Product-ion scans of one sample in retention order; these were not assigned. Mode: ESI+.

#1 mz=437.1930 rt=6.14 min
BEGIN PEAKS
> 222.9738 / 119
> 240.9841 / 32
> 243.1622 / 59
> 261.1777 / 30
> 277.0004 / 97
> 287.1912 / 45
> 301.1778 / 30
> 305.2002 / 38
> 319.0433 / 34
> 331.2130 / 29
> 357.2406 / 36
> 365.1459 / 216
> 375.2419 / 65
> 383.1574 / 173
> 384.1578 / 44
> 401.1642 / 180
> 402.1696 / 32
> 419.1777 / 673
> 420.1807 / 188
> 421.1755 / 66
> 435.2794 / 29
> 437.1876 / 999
END PEAKS

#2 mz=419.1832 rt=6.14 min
BEGIN PEAKS
> 222.9735 / 214
> 241.9651 / 167
> 251.0956 / 141
> 258.9917 / 196
> 264.0973 / 124
> 265.1354 / 138
> 277.0052 / 240
> 278.0042 / 191
> 295.0121 / 333
> 321.9174 / 205
> 335.0083 / 129
> 341.2703 / 603
> 350.8693 / 138
> 358.3649 / 121
> 365.1428 / 547
> 366.1394 / 157
> 368.1536 / 139
> 368.9219 / 134
> 383.1547 / 620
> 401.1657 / 999
> 402.1692 / 286
> 410.6762 / 139
END PEAKS

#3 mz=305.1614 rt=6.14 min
BEGIN PEAKS
> 151.0256 / 23
> 201.0065 / 80
> 222.8911 / 140
> 229.0723 / 24
> 270.8798 / 106
> 275.9755 / 84
> 277.9250 / 57
> 283.2603 / 76
> 285.0025 / 83
> 303.1801 / 92
> 305.1597 / 999
END PEAKS

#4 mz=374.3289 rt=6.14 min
BEGIN PEAKS
> 162.0674 / 38
> 169.1919 / 41
> 240.2327 / 999
> 241.2349 / 173
> 268.1706 / 44
> 290.9027 / 43
> 300.8646 / 47
> 311.8273 / 54
> 327.9218 / 56
> 329.8757 / 72
> 334.8051 / 32
> 336.8881 / 35
> 347.0779 / 43
> 350.6946 / 35
> 354.3391 / 31
> 356.3101 / 32
> 358.8715 / 46
> 372.3455 / 46
> 372.7094 / 37
> 374.3278 / 246
END PEAKS

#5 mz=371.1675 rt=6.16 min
BEGIN PEAKS
> 115.0779 / 63
> 129.1066 / 75
> 159.1186 / 67
> 174.0929 / 98
> 196.9505 / 66
> 208.9713 / 85
> 240.2274 / 133
> 245.0686 / 57
> 262.1028 / 73
> 268.2640 / 245
> 279.1850 / 60
> 294.8911 / 51
> 303.8394 / 74
> 309.2859 / 60
> 310.9208 / 57
> 322.1436 / 86
> 350.8975 / 47
> 360.1065 / 74
> 368.0446 / 67
> 369.1641 / 217
> 369.2292 / 74
> 371.1640 / 999
END PEAKS

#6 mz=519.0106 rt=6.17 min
BEGIN PEAKS
> 125.0813 / 229
> 159.0716 / 259
> 189.0424 / 236
> 201.1300 / 236
> 240.1837 / 236
> 248.9334 / 247
> 251.0819 / 244
> 251.1868 / 234
> 273.0073 / 244
> 318.8551 / 223
> 328.6698 / 244
> 329.0911 / 239
> 373.1784 / 275
> 454.8265 / 288
> 482.9692 / 252
> 488.2705 / 226
> 498.4865 / 999
> 507.4897 / 886
> 507.5269 / 339
> 508.0094 / 437
> 516.5165 / 259
> 517.3897 / 472
END PEAKS

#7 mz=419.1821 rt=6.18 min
BEGIN PEAKS
> 81.0730 / 28
> 222.9749 / 62
> 240.9806 / 39
> 277.0056 / 114
> 305.8858 / 36
> 319.9023 / 39
> 365.1447 / 130
> 366.1579 / 48
> 366.7096 / 28
> 381.8628 / 28
> 382.8361 / 32
> 383.1619 / 148
> 385.1227 / 27
> 394.1225 / 39
> 398.2044 / 27
> 398.9185 / 30
> 399.2141 / 29
> 401.1661 / 222
> 401.2754 / 30
> 402.1774 / 47
> 417.2534 / 31
> 419.1769 / 999
END PEAKS

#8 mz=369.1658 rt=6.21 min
BEGIN PEAKS
> 136.9264 / 86
> 154.9327 / 85
> 172.9433 / 167
> 190.9512 / 228
> 192.9445 / 91
> 202.9517 / 104
> 203.9446 / 107
> 236.1025 / 81
> 237.2229 / 83
> 241.0711 / 102
> 253.9106 / 131
> 277.1522 / 90
> 283.2627 / 999
> 286.1340 / 95
> 295.1047 / 112
> 308.9081 / 73
> 309.2772 / 99
> 339.8841 / 80
> 342.3496 / 89
> 351.1479 / 226
> 367.3618 / 205
> 369.1645 / 600
END PEAKS

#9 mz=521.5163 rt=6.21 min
BEGIN PEAKS
> 191.0007 / 271
> 197.0797 / 229
> 215.1590 / 268
> 272.9530 / 286
> 275.8831 / 308
> 293.1294 / 239
> 309.2770 / 350
> 345.1866 / 253
> 371.2199 / 281
> 395.4760 / 360
> 417.8305 / 408
> 436.8983 / 286
> 437.0333 / 350
> 481.2230 / 634
> 497.2168 / 999
> 498.5026 / 231
> 498.9875 / 278
> 507.4953 / 944
> 507.9935 / 432
> 513.2626 / 313
> 515.2321 / 251
> 519.2463 / 236
END PEAKS

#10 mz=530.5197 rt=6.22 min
BEGIN PEAKS
> 97.1025 / 800
> 101.0956 / 627
> 152.9960 / 565
> 173.0821 / 664
> 175.1076 / 732
> 198.9167 / 695
> 274.1279 / 763
> 311.8800 / 509
> 321.9287 / 552
> 322.1336 / 546
> 340.3426 / 515
> 366.8698 / 540
> 378.8176 / 546
> 387.8593 / 658
> 388.2756 / 999
> 397.2763 / 515
> 398.8583 / 509
> 428.1770 / 502
> 436.9443 / 496
> 480.4884 / 720
> 494.8329 / 602
> 507.5082 / 937
END PEAKS

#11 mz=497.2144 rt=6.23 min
BEGIN PEAKS
> 156.0981 / 87
> 170.0910 / 85
> 174.9371 / 100
> 192.9600 / 93
> 205.9157 / 90
> 210.9528 / 79
> 239.0908 / 129
> 254.9441 / 158
> 257.1090 / 198
> 272.9646 / 117
> 275.1146 / 217
> 276.1223 / 111
> 277.1299 / 97
> 290.9727 / 117
> 293.1258 / 421
> 303.1179 / 84
> 305.0708 / 80
> 323.0795 / 102
> 345.8372 / 82
> 386.0979 / 95
> 403.1002 / 99
> 497.2085 / 999
END PEAKS

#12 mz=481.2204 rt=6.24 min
BEGIN PEAKS
> 103.0531 / 150
> 129.0548 / 156
> 173.0789 / 152
> 245.1569 / 181
> 259.1361 / 281
> 261.1714 / 254
> 289.0966 / 158
> 303.1089 / 145
> 305.1986 / 156
> 308.1271 / 168
> 365.1438 / 159
> 376.2359 / 247
> 388.9853 / 179
> 401.2609 / 301
> 419.2787 / 165
> 420.2796 / 147
> 424.8354 / 150
> 435.1065 / 158
> 442.9795 / 190
> 448.8386 / 159
> 478.9622 / 147
> 481.2173 / 999
END PEAKS

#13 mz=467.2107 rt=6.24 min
BEGIN PEAKS
> 198.9627 / 110
> 205.1064 / 44
> 273.1528 / 55
> 274.8864 / 62
> 290.9008 / 65
> 311.0907 / 79
> 311.9231 / 50
> 321.8232 / 52
> 323.8427 / 49
> 353.1700 / 44
> 355.0821 / 148
> 360.8715 / 65
> 375.8867 / 60
> 385.2928 / 55
> 412.8316 / 61
> 413.2744 / 60
> 446.8539 / 88
> 448.8477 / 53
> 455.0063 / 49
> 465.2487 / 46
> 465.2836 / 82
> 467.2062 / 999
END PEAKS

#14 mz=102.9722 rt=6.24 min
BEGIN PEAKS
> 84.9608 / 999
> 97.0262 / 148
> 102.9707 / 237
END PEAKS

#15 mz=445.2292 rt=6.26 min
BEGIN PEAKS
> 163.0072 / 102
> 177.1471 / 98
> 202.9631 / 731
> 220.9739 / 719
> 221.9724 / 140
> 262.9222 / 131
> 280.9392 / 127
> 308.9073 / 113
> 315.0813 / 209
> 316.1030 / 103
> 333.0999 / 999
> 340.8182 / 128
> 351.0970 / 112
> 372.2854 / 140
> 384.1604 / 106
> 389.3066 / 102
> 397.2705 / 127
> 402.1633 / 120
> 424.0046 / 125
> 440.8995 / 102
> 443.2927 / 195
> 445.2257 / 512
END PEAKS

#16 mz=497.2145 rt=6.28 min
BEGIN PEAKS
> 205.1115 / 71
> 236.9340 / 65
> 254.9431 / 53
> 257.0995 / 74
> 259.1166 / 76
> 272.9582 / 104
> 275.1127 / 107
> 276.1339 / 53
> 289.1677 / 50
> 290.9649 / 53
> 293.1002 / 64
> 293.1286 / 451
> 294.1303 / 111
> 303.1140 / 66
> 323.0821 / 115
> 326.3557 / 50
> 360.3786 / 48
> 385.0810 / 178
> 403.0930 / 107
> 405.8670 / 59
> 409.3576 / 52
> 497.2098 / 999
END PEAKS

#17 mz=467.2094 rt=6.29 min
BEGIN PEAKS
> 198.9631 / 271
> 245.2098 / 160
> 250.8519 / 147
> 265.1753 / 252
> 301.3740 / 173
> 311.0941 / 206
> 311.1995 / 149
> 324.8467 / 173
> 329.9186 / 243
> 350.8646 / 199
> 355.0818 / 448
> 356.0758 / 167
> 360.8694 / 210
> 380.7902 / 269
> 385.1794 / 191
> 428.8391 / 171
> 429.8334 / 162
> 445.1201 / 163
> 459.1007 / 156
> 461.1747 / 150
> 465.0666 / 293
> 467.2079 / 999
END PEAKS

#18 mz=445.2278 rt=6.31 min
BEGIN PEAKS
> 183.1806 / 130
> 202.9568 / 126
> 220.9744 / 954
> 221.0393 / 197
> 221.9714 / 203
> 235.9015 / 137
> 244.9076 / 180
> 246.0780 / 160
> 251.1107 / 272
> 254.9069 / 186
> 262.9273 / 143
> 333.1211 / 150
> 358.8911 / 255
> 365.1371 / 161
> 374.7997 / 199
> 376.3711 / 154
> 389.8765 / 165
> 415.2518 / 184
> 425.1930 / 137
> 426.1920 / 199
> 443.2251 / 161
> 443.2993 / 999
END PEAKS

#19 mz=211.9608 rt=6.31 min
BEGIN PEAKS
> 101.0570 / 999
> 151.0698 / 831
> 152.9530 / 694
> 153.1203 / 158
> 164.9281 / 904
> 174.9465 / 715
> 196.9074 / 683
END PEAKS

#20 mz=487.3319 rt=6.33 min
BEGIN PEAKS
> 149.0937 / 721
> 158.9721 / 563
> 177.1093 / 676
> 205.9223 / 503
> 239.1521 / 789
> 249.1185 / 811
> 253.0938 / 511
> 323.3755 / 601
> 327.9445 / 631
> 331.1887 / 849
> 349.1747 / 691
> 394.2098 / 744
> 401.1681 / 676
> 405.9981 / 631
> 413.9229 / 804
> 427.8278 / 999
> 434.0287 / 511
> 441.7901 / 819
> 444.9871 / 804
> 458.9492 / 661
> 468.8374 / 654
> 477.7346 / 654
END PEAKS

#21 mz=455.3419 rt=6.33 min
BEGIN PEAKS
> 242.9270 / 487
> 243.0993 / 710
> 254.8707 / 999
> 262.9196 / 677
> 267.1889 / 454
> 269.9087 / 661
> 295.1894 / 933
> 315.0484 / 801
> 318.2142 / 611
> 330.3830 / 760
> 359.2435 / 545
> 360.3644 / 595
> 377.8699 / 611
> 399.3564 / 669
> 411.2240 / 727
> 413.1739 / 595
> 419.8322 / 751
> 421.3281 / 702
> 437.2865 / 487
> 452.2184 / 653
> 453.2811 / 578
> 453.5054 / 793
END PEAKS

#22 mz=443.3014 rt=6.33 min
BEGIN PEAKS
> 145.1002 / 94
> 189.0107 / 131
> 231.1084 / 82
> 260.0037 / 111
> 283.0879 / 109
> 283.2739 / 116
> 292.3604 / 142
> 306.8107 / 111
> 319.1909 / 93
> 358.3565 / 92
> 365.1423 / 180
> 383.1475 / 250
> 384.1654 / 92
> 398.8653 / 83
> 405.1341 / 85
> 416.8365 / 105
> 419.1741 / 322
> 420.1750 / 106
> 422.1606 / 110
> 426.8768 / 84
> 437.1854 / 228
> 443.3015 / 999
END PEAKS

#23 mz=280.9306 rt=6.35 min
BEGIN PEAKS
> 174.9799 / 334
> 199.1721 / 344
> 201.1061 / 105
> 209.0417 / 121
> 212.9203 / 360
> 216.8862 / 134
> 217.9141 / 308
> 221.9193 / 301
> 223.9331 / 380
> 230.9296 / 252
> 252.9264 / 151
> 260.9084 / 999
> 263.2649 / 160
> 269.9308 / 269
> 270.9162 / 501
> 276.9254 / 262
> 278.9238 / 439
END PEAKS

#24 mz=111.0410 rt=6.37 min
BEGIN PEAKS
> 79.0174 / 692
> 88.0264 / 999
> 91.0240 / 638
> 97.0311 / 879
END PEAKS

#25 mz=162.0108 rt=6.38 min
BEGIN PEAKS
> 84.9598 / 853
> 84.9766 / 623
> 125.9835 / 500
> 133.9757 / 421
> 138.9880 / 539
> 143.9952 / 999
END PEAKS

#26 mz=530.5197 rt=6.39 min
BEGIN PEAKS
> 113.1332 / 906
> 169.1980 / 581
> 193.1161 / 697
> 233.0744 / 604
> 234.0791 / 658
> 235.8998 / 635
> 262.9178 / 883
> 339.2344 / 589
> 346.8354 / 821
> 349.8911 / 573
> 365.0596 / 891
> 369.3739 / 697
> 456.4614 / 627
> 469.1119 / 751
> 470.8003 / 899
> 473.1134 / 999
> 481.7961 / 805
> 482.4720 / 805
> 498.2899 / 690
> 498.4901 / 922
> 516.5034 / 651
> 528.6315 / 620
END PEAKS

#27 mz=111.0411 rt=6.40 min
BEGIN PEAKS
> 79.0177 / 999
> 87.0058 / 258
> 88.0252 / 870
> 89.9989 / 300
> 92.9437 / 606
> 97.0290 / 624
> 106.0148 / 366
> 109.0226 / 285
> 109.0419 / 279
END PEAKS

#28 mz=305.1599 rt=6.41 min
BEGIN PEAKS
> 175.1158 / 118
> 187.0623 / 211
> 204.8741 / 95
> 205.0511 / 186
> 205.9636 / 234
> 213.9558 / 203
> 228.0619 / 141
> 229.2205 / 66
> 240.9025 / 157
> 247.8223 / 35
> 267.1315 / 201
> 285.2419 / 261
> 285.2776 / 87
> 286.7575 / 194
> 286.8639 / 46
> 286.9145 / 166
> 303.1399 / 145
> 303.1691 / 182
> 305.1610 / 999
END PEAKS

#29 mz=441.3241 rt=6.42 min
BEGIN PEAKS
> 127.1143 / 83
> 139.9865 / 73
> 228.8927 / 83
> 263.0739 / 75
> 275.1850 / 97
> 297.0082 / 63
> 297.6763 / 113
> 313.2643 / 77
> 327.9869 / 120
> 334.1355 / 72
> 356.0727 / 67
> 371.2280 / 73
> 381.2908 / 179
> 385.1934 / 62
> 392.1676 / 107
> 399.1710 / 67
> 401.6801 / 61
> 414.8618 / 107
> 418.3337 / 76
> 427.9136 / 84
> 432.0425 / 73
> 441.3176 / 999
END PEAKS

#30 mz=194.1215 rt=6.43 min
BEGIN PEAKS
> 135.0419 / 264
> 156.0495 / 331
> 158.9787 / 243
> 165.0294 / 512
> 171.9585 / 455
> 174.9770 / 999
> 175.0057 / 114
> 176.9779 / 890
> 177.9835 / 264
> 186.1104 / 502
END PEAKS

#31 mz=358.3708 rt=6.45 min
BEGIN PEAKS
> 106.0894 / 76
> 173.0947 / 107
> 243.0493 / 58
> 253.9027 / 88
> 257.7702 / 85
> 260.0603 / 58
> 263.0454 / 82
> 269.9164 / 96
> 289.9211 / 107
> 291.9024 / 64
> 295.8615 / 68
> 296.2851 / 58
> 313.2242 / 70
> 315.1930 / 107
> 336.8849 / 79
> 337.9070 / 73
> 339.2299 / 61
> 339.9064 / 62
> 340.3526 / 63
> 347.6925 / 103
> 355.1965 / 76
> 358.3671 / 999
END PEAKS

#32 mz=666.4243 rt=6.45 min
BEGIN PEAKS
> 184.0733 / 191
> 223.0970 / 127
> 267.1508 / 123
> 307.2661 / 111
> 323.8558 / 122
> 327.1774 / 95
> 343.2016 / 110
> 359.1644 / 106
> 384.3127 / 91
> 389.8449 / 117
> 416.2262 / 198
> 434.7412 / 130
> 564.2664 / 103
> 568.3610 / 112
> 579.3333 / 119
> 582.0964 / 138
> 600.3456 / 107
> 615.0146 / 117
> 645.4133 / 102
> 663.3504 / 101
> 663.4529 / 116
> 666.4157 / 999
END PEAKS

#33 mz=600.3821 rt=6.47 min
BEGIN PEAKS
> 111.0726 / 28
> 133.0850 / 30
> 177.1020 / 33
> 233.0593 / 26
> 249.0836 / 39
> 265.0782 / 28
> 302.2944 / 31
> 358.9772 / 29
> 424.2940 / 27
> 429.3797 / 27
> 460.2766 / 29
> 466.8271 / 27
> 473.2018 / 26
> 490.5668 / 28
> 509.9436 / 29
> 513.0383 / 29
> 542.8146 / 39
> 597.3679 / 154
> 597.8728 / 68
> 598.3799 / 58
> 598.8643 / 28
> 600.3774 / 999
END PEAKS

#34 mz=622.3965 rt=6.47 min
BEGIN PEAKS
> 157.0833 / 362
> 166.0888 / 536
> 185.0668 / 379
> 202.1747 / 371
> 269.0184 / 464
> 293.2187 / 485
> 323.8653 / 430
> 333.1689 / 405
> 411.8239 / 375
> 414.2079 / 388
> 422.3318 / 506
> 463.7500 / 472
> 523.2565 / 392
> 540.0139 / 519
> 580.1124 / 472
> 605.3505 / 502
> 618.9560 / 472
> 619.4449 / 641
> 619.8732 / 417
> 620.3628 / 417
> 620.4424 / 675
> 622.3906 / 999
END PEAKS

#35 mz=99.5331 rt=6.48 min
BEGIN PEAKS
> 79.0204 / 355
> 82.0183 / 324
> 88.0228 / 906
> 88.8707 / 89
> 91.0247 / 148
> 97.0277 / 999
> 97.8659 / 318
END PEAKS

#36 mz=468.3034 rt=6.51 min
BEGIN PEAKS
> 89.0622 / 53
> 125.1442 / 26
> 133.0882 / 67
> 153.0596 / 26
> 166.0963 / 30
> 177.1139 / 28
> 240.1074 / 26
> 276.1556 / 38
> 301.1579 / 24
> 309.2773 / 26
> 322.1378 / 28
> 333.1835 / 27
> 338.2336 / 27
> 344.8206 / 25
> 424.8870 / 26
> 439.2050 / 24
> 451.2012 / 25
> 465.2939 / 141
> 465.7939 / 150
> 466.2830 / 54
> 466.7915 / 30
> 468.2996 / 999
END PEAKS

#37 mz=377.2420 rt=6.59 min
BEGIN PEAKS
> 113.1291 / 73
> 209.1048 / 65
> 223.0532 / 76
> 229.2051 / 78
> 233.0683 / 96
> 247.0824 / 78
> 251.0808 / 79
> 260.1329 / 99
> 273.0599 / 88
> 276.1188 / 83
> 277.0944 / 288
> 288.8188 / 133
> 327.8780 / 91
> 331.8347 / 95
> 355.2272 / 89
> 356.0342 / 94
> 357.8593 / 72
> 359.2482 / 92
> 361.1790 / 102
> 366.6521 / 82
> 375.2425 / 118
> 377.2372 / 999
END PEAKS

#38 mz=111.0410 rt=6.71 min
BEGIN PEAKS
> 74.9745 / 76
> 79.0162 / 346
> 88.0249 / 999
> 95.0551 / 52
> 97.0101 / 280
END PEAKS

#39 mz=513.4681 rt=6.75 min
BEGIN PEAKS
> 265.3156 / 20
> 281.0535 / 20
> 330.3857 / 18
> 346.1299 / 18
> 364.3392 / 19
> 384.8454 / 20
> 391.3597 / 51
> 392.3505 / 87
> 393.3517 / 36
> 416.7671 / 24
> 419.2228 / 21
> 419.8312 / 18
> 424.3817 / 146
> 425.4058 / 23
> 439.7684 / 23
> 440.8935 / 27
> 463.4341 / 18
> 481.4343 / 272
> 481.5100 / 17
> 482.4395 / 115
> 483.4463 / 23
> 513.4633 / 999
END PEAKS

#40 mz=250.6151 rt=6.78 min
BEGIN PEAKS
> 171.0166 / 222
> 176.8997 / 801
> 188.9698 / 444
> 193.0029 / 920
> 193.2241 / 999
> 198.9302 / 618
> 205.0026 / 586
> 206.9825 / 769
> 212.9142 / 634
> 230.9236 / 801
> 243.0492 / 856
> 248.1025 / 809
> 248.9451 / 412
> 248.9855 / 492
END PEAKS

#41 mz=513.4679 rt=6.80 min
BEGIN PEAKS
> 90.0661 / 51
> 127.1481 / 54
> 177.1147 / 53
> 211.1338 / 84
> 233.0695 / 103
> 243.1148 / 59
> 277.0978 / 60
> 301.2237 / 57
> 327.1894 / 59
> 328.1690 / 70
> 382.8558 / 55
> 390.8191 / 56
> 392.3642 / 64
> 409.1664 / 62
> 410.1960 / 70
> 424.3745 / 122
> 425.3839 / 78
> 446.7989 / 55
> 481.4311 / 230
> 482.4449 / 75
> 508.3408 / 66
> 513.4622 / 999
END PEAKS

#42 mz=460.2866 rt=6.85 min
BEGIN PEAKS
> 81.0711 / 66
> 103.0386 / 67
> 131.0702 / 71
> 133.0862 / 106
> 148.1129 / 59
> 207.0622 / 58
> 247.0839 / 58
> 300.7167 / 72
> 365.8056 / 77
> 371.2153 / 67
> 379.8019 / 59
> 414.3387 / 61
> 439.2625 / 78
> 439.7656 / 62
> 441.2266 / 63
> 446.8610 / 68
> 457.2607 / 72
> 457.3071 / 89
> 457.9343 / 67
> 458.2310 / 66
> 458.3013 / 66
> 460.2838 / 999
END PEAKS

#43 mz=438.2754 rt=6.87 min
BEGIN PEAKS
> 83.0890 / 246
> 168.0748 / 264
> 188.1057 / 241
> 207.0571 / 305
> 239.1484 / 243
> 245.9058 / 259
> 271.1922 / 356
> 287.2073 / 277
> 322.3364 / 259
> 322.8882 / 215
> 327.9337 / 230
> 335.8183 / 230
> 350.4037 / 338
> 354.3238 / 277
> 359.2447 / 287
> 378.8580 / 287
> 399.8287 / 274
> 417.2589 / 220
> 417.7682 / 290
> 421.2011 / 371
> 435.2584 / 220
> 438.2700 / 999
END PEAKS

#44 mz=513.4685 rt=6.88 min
BEGIN PEAKS
> 391.3671 / 39
> 392.3526 / 69
> 393.3497 / 21
> 424.3770 / 90
> 425.3793 / 37
> 481.4369 / 389
> 482.4390 / 85
> 483.4465 / 19
> 513.4631 / 999
END PEAKS

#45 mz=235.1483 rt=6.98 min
BEGIN PEAKS
> 95.0891 / 107
> 97.0656 / 188
> 107.0850 / 148
> 123.1140 / 116
> 127.1154 / 114
> 131.0010 / 110
> 135.0550 / 119
> 156.9957 / 85
> 167.0279 / 374
> 169.1887 / 95
> 203.0110 / 147
> 203.1379 / 52
> 205.0392 / 109
> 208.0671 / 152
> 211.9627 / 178
> 216.9479 / 240
> 221.1473 / 340
> 223.0499 / 999
> 235.1448 / 839
END PEAKS

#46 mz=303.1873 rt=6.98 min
BEGIN PEAKS
> 95.0850 / 34
> 151.1171 / 26
> 153.1269 / 22
> 211.1407 / 25
> 220.1013 / 35
> 253.1186 / 48
> 257.2240 / 37
> 267.1610 / 101
> 268.1709 / 66
> 269.9206 / 46
> 279.1117 / 31
> 285.1764 / 62
> 286.1806 / 29
> 298.8172 / 27
> 299.1843 / 8
> 301.1305 / 26
> 301.1642 / 34
> 303.1846 / 999
END PEAKS

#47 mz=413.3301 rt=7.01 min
BEGIN PEAKS
> 83.0861 / 118
> 93.0850 / 137
> 95.0838 / 278
> 107.0883 / 152
> 123.1146 / 168
> 131.0708 / 303
> 132.0737 / 86
> 139.1120 / 102
> 149.1473 / 112
> 183.1709 / 117
> 188.1265 / 107
> 223.0554 / 193
> 247.2370 / 128
> 265.2592 / 278
> 266.2554 / 322
> 283.2294 / 164
> 297.1540 / 132
> 308.1692 / 126
> 311.2932 / 117
> 394.0116 / 121
> 395.3337 / 93
> 413.3267 / 999
END PEAKS

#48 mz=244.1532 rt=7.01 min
BEGIN PEAKS
> 98.9762 / 204
> 100.9923 / 244
> 112.0263 / 303
> 130.9985 / 281
> 149.0122 / 240
> 221.0328 / 207
> 223.0490 / 999
> 235.1381 / 248
> 239.9356 / 385
END PEAKS

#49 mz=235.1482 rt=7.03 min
BEGIN PEAKS
> 95.0843 / 51
> 112.0298 / 61
> 112.0393 / 67
> 112.9895 / 66
> 121.1024 / 179
> 130.9959 / 48
> 149.0089 / 77
> 157.0190 / 73
> 167.0226 / 106
> 168.1405 / 80
> 169.0120 / 62
> 193.0437 / 54
> 195.0085 / 49
> 196.9043 / 62
> 205.0381 / 57
> 207.0720 / 43
> 223.0480 / 513
> 235.1462 / 999
END PEAKS

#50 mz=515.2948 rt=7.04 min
BEGIN PEAKS
> 169.0160 / 210
> 195.0727 / 172
> 205.0367 / 163
> 223.0508 / 337
> 275.8506 / 288
> 313.8790 / 219
> 321.8776 / 178
> 329.8859 / 191
> 343.8168 / 180
> 355.8087 / 303
> 357.2407 / 329
> 360.3505 / 204
> 368.8652 / 219
> 391.8468 / 174
> 413.2622 / 193
> 436.7919 / 163
> 448.8206 / 239
> 467.8558 / 180
> 469.2865 / 488
> 496.0605 / 178
> 513.3505 / 200
> 515.2985 / 999
END PEAKS

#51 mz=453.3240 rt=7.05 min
BEGIN PEAKS
> 149.0223 / 24
> 168.1084 / 34
> 197.0111 / 27
> 210.1016 / 52
> 225.1597 / 35
> 231.1095 / 29
> 239.1460 / 35
> 269.1116 / 37
> 278.9222 / 35
> 280.9307 / 25
> 284.8621 / 25
> 326.1003 / 28
> 326.9329 / 33
> 332.1549 / 31
> 336.9871 / 37
> 346.1454 / 43
> 351.3614 / 24
> 352.8578 / 28
> 369.3770 / 32
> 371.3098 / 28
> 411.3225 / 24
> 453.3186 / 999
END PEAKS

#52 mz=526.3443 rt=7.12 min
BEGIN PEAKS
> 89.0648 / 51
> 133.0822 / 74
> 177.1144 / 126
> 232.1393 / 44
> 249.1201 / 44
> 254.1421 / 52
> 258.8772 / 54
> 277.0956 / 39
> 300.1460 / 40
> 309.6961 / 55
> 333.1884 / 43
> 415.3209 / 47
> 436.3401 / 56
> 444.8112 / 44
> 462.8215 / 47
> 479.2387 / 51
> 508.8013 / 58
> 510.5239 / 76
> 523.3232 / 105
> 523.8381 / 52
> 524.3510 / 63
> 526.3369 / 999
END PEAKS

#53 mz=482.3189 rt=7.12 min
BEGIN PEAKS
> 89.0655 / 22
> 107.0701 / 18
> 133.0854 / 55
> 210.1194 / 27
> 265.1710 / 23
> 271.1968 / 26
> 274.9342 / 21
> 308.2299 / 28
> 311.2041 / 22
> 333.2008 / 29
> 348.8842 / 19
> 373.7248 / 29
> 446.8129 / 31
> 457.1787 / 22
> 465.2144 / 26
> 471.3235 / 23
> 471.8181 / 19
> 479.8002 / 50
> 479.8258 / 68
> 480.3311 / 22
> 480.7126 / 19
> 482.3151 / 999
END PEAKS

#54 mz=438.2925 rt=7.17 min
BEGIN PEAKS
> 97.0961 / 107
> 128.9525 / 109
> 150.1335 / 92
> 246.1510 / 94
> 251.0769 / 170
> 252.8844 / 130
> 253.9161 / 275
> 263.1715 / 128
> 269.2254 / 101
> 272.0366 / 101
> 301.1273 / 71
> 329.3164 / 80
> 356.2927 / 77
> 370.3140 / 78
> 418.3341 / 77
> 419.3307 / 126
> 420.0612 / 194
> 420.2242 / 72
> 435.2680 / 132
> 435.7704 / 154
> 436.2776 / 77
> 438.2862 / 999
END PEAKS

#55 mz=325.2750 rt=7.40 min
BEGIN PEAKS
> 94.0771 / 681
> 153.0184 / 562
> 188.0022 / 489
> 201.0811 / 732
> 219.2122 / 762
> 266.2840 / 673
> 282.1578 / 407
> 320.7185 / 999
END PEAKS

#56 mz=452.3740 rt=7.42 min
BEGIN PEAKS
> 109.0290 / 14
> 185.1674 / 30
> 205.0453 / 35
> 207.0104 / 15
> 240.1146 / 8
> 274.1711 / 22
> 299.2530 / 15
> 307.1850 / 23
> 363.2579 / 23
> 364.2447 / 21
> 380.2710 / 20
> 410.8301 / 26
> 419.1782 / 21
> 437.3156 / 21
> 450.8356 / 11
> 452.3700 / 999
END PEAKS

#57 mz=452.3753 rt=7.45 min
BEGIN PEAKS
> 89.0591 / 14
> 97.0983 / 10
> 157.0802 / 7
> 257.2494 / 8
> 289.1370 / 9
> 325.2700 / 6
> 336.9174 / 6
> 384.8542 / 7
> 390.3088 / 6
> 400.3197 / 6
> 407.8323 / 9
> 417.0676 / 7
> 432.8301 / 5
> 434.9673 / 8
> 443.1909 / 13
> 449.4135 / 5
> 450.3418 / 8
> 452.3701 / 999
END PEAKS

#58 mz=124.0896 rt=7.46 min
BEGIN PEAKS
> 88.9516 / 140
> 97.0283 / 107
> 107.0772 / 115
> 124.0874 / 999
END PEAKS

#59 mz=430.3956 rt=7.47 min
BEGIN PEAKS
> 129.0572 / 73
> 209.1160 / 40
> 235.1255 / 71
> 244.9196 / 77
> 267.2026 / 47
> 296.2962 / 999
> 296.3637 / 45
> 297.2987 / 205
> 329.3284 / 47
> 330.8778 / 69
> 332.8869 / 76
> 333.7734 / 58
> 339.2615 / 87
> 339.2866 / 54
> 340.3476 / 57
> 341.3080 / 64
> 354.3341 / 48
> 366.4130 / 58
> 368.8705 / 81
> 374.3497 / 75
> 389.8466 / 67
> 396.8536 / 45
END PEAKS

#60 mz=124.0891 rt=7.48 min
BEGIN PEAKS
> 83.0594 / 98
> 88.9503 / 38
> 106.0370 / 125
> 107.0586 / 96
> 124.0891 / 999
END PEAKS

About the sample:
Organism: Homo sapiens
MS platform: maXis
Run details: method: C18 reverse phase, ESI positive, maXis; clinical group: healthy; material: facial skin swab; extract: ethanol-water 1:1
Project: Shiseido skin samples
Repository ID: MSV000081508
